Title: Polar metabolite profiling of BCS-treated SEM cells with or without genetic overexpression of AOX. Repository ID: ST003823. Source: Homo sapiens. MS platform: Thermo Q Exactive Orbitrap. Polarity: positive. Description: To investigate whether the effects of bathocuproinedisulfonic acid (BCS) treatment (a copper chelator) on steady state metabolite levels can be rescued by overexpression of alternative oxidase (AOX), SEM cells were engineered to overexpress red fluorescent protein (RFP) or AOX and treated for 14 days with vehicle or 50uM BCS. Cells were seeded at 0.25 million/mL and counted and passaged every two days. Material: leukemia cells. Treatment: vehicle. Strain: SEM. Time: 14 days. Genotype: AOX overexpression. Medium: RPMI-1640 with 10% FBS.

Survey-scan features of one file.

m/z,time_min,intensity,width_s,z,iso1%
838.548,1.73,2.3e6,7,1,49
577.516,1.73,2.0e6,7,1,43
766.554,1.73,1.3e6,5,1,45
385.272,1.73,1.1e6,8,1,25
794.588,1.73,8.2e5,5,-,-
339.287,1.73,8.1e5,6,-,-
884.535,1.73,7.2e5,6,-,-
885.540,1.73,7.1e5,7,1,77
790.552,1.75,8.8e6,9,1,50
904.584,1.75,7.1e6,7,1,47
627.529,1.75,5.1e6,7,1,45
887.556,1.75,2.3e6,9,1,53
836.533,1.75,1.9e6,9,1,52
605.548,1.75,1.6e6,9,1,46
840.564,1.75,1.5e6,9,1,46
812.538,1.75,1.3e6,9,1,46
788.537,1.75,1.2e6,7,1,56
902.568,1.75,1.2e6,7,1,55
762.519,1.75,1.2e6,7,1,53
629.544,1.75,1.1e6,7,1,41
814.554,1.75,1.0e6,9,1,47
625.514,1.75,9.0e5,7,1,42
603.532,1.75,7.1e5,9,1,47
902.387,1.78,2.4e6,7,1,59
750.532,1.78,2.4e6,10,1,48
674.279,1.78,2.2e6,7,1,27
538.519,1.78,2.0e6,7,1,34
885.360,1.78,2.0e6,7,1,48
776.549,1.78,1.2e6,7,1,58
663.450,1.78,1.2e6,7,1,51
654.328,1.78,1.1e6,7,1,42
520.508,1.78,9.5e5,7,1,42
658.287,1.78,8.5e5,6,-,-
869.364,1.78,7.7e5,6,1,48
87.622,1.78,7.1e5,7,-,-
680.473,1.78,6.7e5,7,1,37
768.544,1.80,1.0e7,13,1,48
391.282,1.80,9.0e6,9,1,24
149.023,1.80,3.4e6,13,1,7
724.522,1.80,3.3e6,12,1,45
766.528,1.80,3.2e6,10,1,49
794.560,1.80,1.9e6,12,1,44
700.565,1.80,9.6e5,12,1,50
740.517,1.80,9.4e5,10,1,53
676.295,1.80,8.8e5,7,1,31
882.596,1.80,8.2e5,10,1,46
748.517,1.80,7.3e5,9,1,69
87.734,1.80,7.2e5,6,-,-
810.593,1.83,2.9e7,13,1,52
834.595,1.83,8.5e6,12,1,55
836.604,1.83,7.7e6,13,1,49
832.579,1.83,7.2e6,10,1,54
752.549,1.83,6.3e6,15,1,47
806.562,1.83,5.8e6,12,1,58
838.620,1.83,3.3e6,13,1,46
766.565,1.83,1.9e6,12,1,47
796.576,1.83,1.9e6,12,1,56
90.066,1.83,1.4e6,12,-,-
244.190,1.83,1.4e6,10,-,-
858.590,1.83,1.4e6,10,1,60
856.575,1.83,1.2e6,10,1,58
778.565,1.83,1.2e6,10,1,54
798.591,1.83,1.1e6,13,1,49
371.313,1.83,1.1e6,12,-,-
860.606,1.83,1.1e6,12,1,49
854.559,1.83,8.7e5,9,1,71
822.594,1.83,7.1e5,10,1,58
742.533,1.83,6.7e5,13,1,50
804.546,1.83,6.2e5,9,1,50
818.598,1.83,6.1e5,10,1,67
754.527,1.83,6.0e5,12,1,65
864.638,1.83,5.9e5,9,1,64
786.592,1.85,5.7e7,12,1,52
758.560,1.85,2.4e7,12,1,43
808.578,1.85,2.1e7,12,1,50
782.561,1.85,1.5e7,12,1,48
784.576,1.85,1.2e7,12,1,48
796.613,1.85,6.1e6,13,1,59
794.598,1.85,5.6e6,10,1,46
84.508,1.85,4.7e6,12,-,-
768.581,1.85,4.6e6,12,1,47
744.549,1.85,4.0e6,13,1,53
184.073,1.85,3.9e6,18,1,7
772.575,1.85,3.9e6,13,1,51
87.399,1.85,2.8e6,12,-,-
756.544,1.85,2.4e6,10,1,46
772.612,1.85,2.4e6,13,1,40
338.340,1.85,2.3e6,9,1,25
718.532,1.85,2.2e6,12,1,46
770.595,1.85,2.1e6,10,1,45
84.620,1.85,2.1e6,13,-,-
780.545,1.85,1.8e6,10,1,47
399.248,1.85,1.8e6,9,-,-
87.510,1.85,1.4e6,12,-,-
820.614,1.85,1.4e6,12,1,54
792.582,1.85,1.4e6,12,1,72
354.335,1.85,1.3e6,9,1,17
84.284,1.85,1.2e6,9,-,-
830.563,1.85,1.0e6,9,1,72
124.999,1.85,9.6e5,16,-,-
